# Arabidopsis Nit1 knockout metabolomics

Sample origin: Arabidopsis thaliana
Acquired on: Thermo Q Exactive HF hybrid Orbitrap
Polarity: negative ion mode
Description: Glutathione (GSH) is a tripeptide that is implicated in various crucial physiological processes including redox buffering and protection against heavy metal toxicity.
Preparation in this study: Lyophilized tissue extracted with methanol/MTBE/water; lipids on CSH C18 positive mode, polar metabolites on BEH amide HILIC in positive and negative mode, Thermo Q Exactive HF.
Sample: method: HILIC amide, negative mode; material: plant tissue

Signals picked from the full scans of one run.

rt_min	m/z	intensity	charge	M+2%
6.01	301.9811	9.6e5	-	-
6.01	300.9891	9.0e5	-	-
6.01	895.1172	7.7e5	1	-
6.01	787.1353	6.8e5	1	-
6.01	545.0217	5.9e5	-	-
6.01	379.9424	5.8e5	-	-
6.01	285.0010	4.8e5	-	-
6.01	439.9999	4.0e5	-	-
6.01	112.0141	3.8e5	-	-
6.01	223.0035	3.4e5	-	-
6.01	95.9512	2.9e5	-	-
6.02	207.0505	3.9e5	-	-
6.02	815.1593	3.5e5	-	-
6.03	496.0786	8.6e5	1	-
6.03	353.1718	4.3e5	-	-
6.04	372.0429	7.3e5	-	-
6.04	485.9874	4.4e5	-	-
6.04	137.9856	3.2e5	-	-
6.04	205.0436	3.1e5	-	-
6.05	128.0342	4.5e6	-	-
6.05	100.9324	7.0e5	-	-
6.05	101.5074	4.8e5	-	-
6.06	91.0024	1.8e6	-	-
6.07	132.8667	4.9e5	-	-
6.08	439.1612	1.8e6	1	-
6.08	369.0828	1.3e6	1	-
6.08	191.0191	2.1e6	1	-
6.08	323.0886	2.1e6	1	-
6.08	111.0076	9.1e5	1	-
6.08	227.9995	6.5e5	-	-
6.08	188.0347	4.3e5	-	-
6.08	85.0282	4.2e5	-	-
6.08	185.0310	3.8e5	-	-
6.08	535.1465	3.7e5	1	-
6.08	147.0289	3.0e5	-	-
6.08	116.9274	2.9e5	-	-
6.08	228.0371	2.9e5	-	-
6.09	91.0024	1.9e6	-	-
6.09	129.0184	1.2e6	1	-
6.09	139.9979	5.5e5	1	-
6.10	463.1727	8.2e5	1	-
6.10	161.0083	4.6e5	-	-
6.10	175.0240	3.7e5	-	-
6.12	353.1721	6.6e5	1	-
6.12	100.9324	5.8e5	-	-
6.12	361.1144	5.0e5	1	-
6.13	418.0852	1.1e6	1	8
6.13	659.1238	9.4e5	1	12
6.13	463.0491	5.6e5	1	-
6.13	145.0132	5.1e5	-	-
6.13	132.8667	5.0e5	-	-
6.13	236.0562	5.2e5	-	-
6.13	429.1769	3.0e5	-	-
6.14	133.0495	1.6e6	-	-
6.14	111.0076	8.5e5	-	-
6.14	267.0737	4.9e5	-	-
6.14	514.1569	3.3e5	1	-
6.15	173.0083	3.1e6	1	1
6.15	473.2031	4.9e5	1	-
6.15	356.0838	4.5e5	1	-
6.15	112.9844	3.8e5	-	-
6.15	242.0153	3.0e5	-	-
6.16	124.9829	3.8e5	-	-
6.16	385.1506	3.1e5	1	-
6.16	347.0259	3.1e5	1	-
6.16	236.0046	3.2e6	1	-
6.16	142.9976	2.1e6	1	-
6.16	129.0182	2.0e6	-	-
6.16	99.0075	1.7e6	1	-
6.16	133.0495	1.6e6	1	-
6.16	134.8640	3.3e5	-	-
6.16	610.1997	3.2e5	1	-
6.17	500.1568	4.0e6	1	5
6.17	341.1243	2.9e6	1	-
6.17	228.9932	2.8e6	1	-
6.17	355.1037	2.0e6	1	3
6.17	91.0024	1.8e6	-	-
6.17	549.0862	1.7e6	1	7
6.17	345.1093	1.5e6	1	-
6.17	495.0755	1.2e6	1	-
6.17	111.0076	8.8e5	-	-
6.17	446.1163	7.8e5	1	-
6.17	325.0779	7.7e5	1	-
6.17	132.8667	5.3e5	-	-
6.18	480.1772	5.7e5	-	-
6.18	242.0517	3.5e5	-	-
6.19	481.1737	2.3e6	1	5
6.20	181.0169	5.0e5	-	-
6.20	187.8606	4.8e5	-	-
6.20	448.1545	4.3e5	-	-
6.20	214.8796	3.7e5	-	-
6.20	189.8572	3.2e5	-	-
6.20	488.1452	3.0e5	-	-
6.20	223.0246	1.5e6	-	-
6.20	100.9324	9.7e5	-	-
6.20	339.1084	4.8e5	-	-
6.20	404.0875	2.8e5	-	-
6.20	115.9195	2.8e5	-	-
6.21	534.1290	3.3e6	1	-
6.21	357.1196	1.4e6	1	-
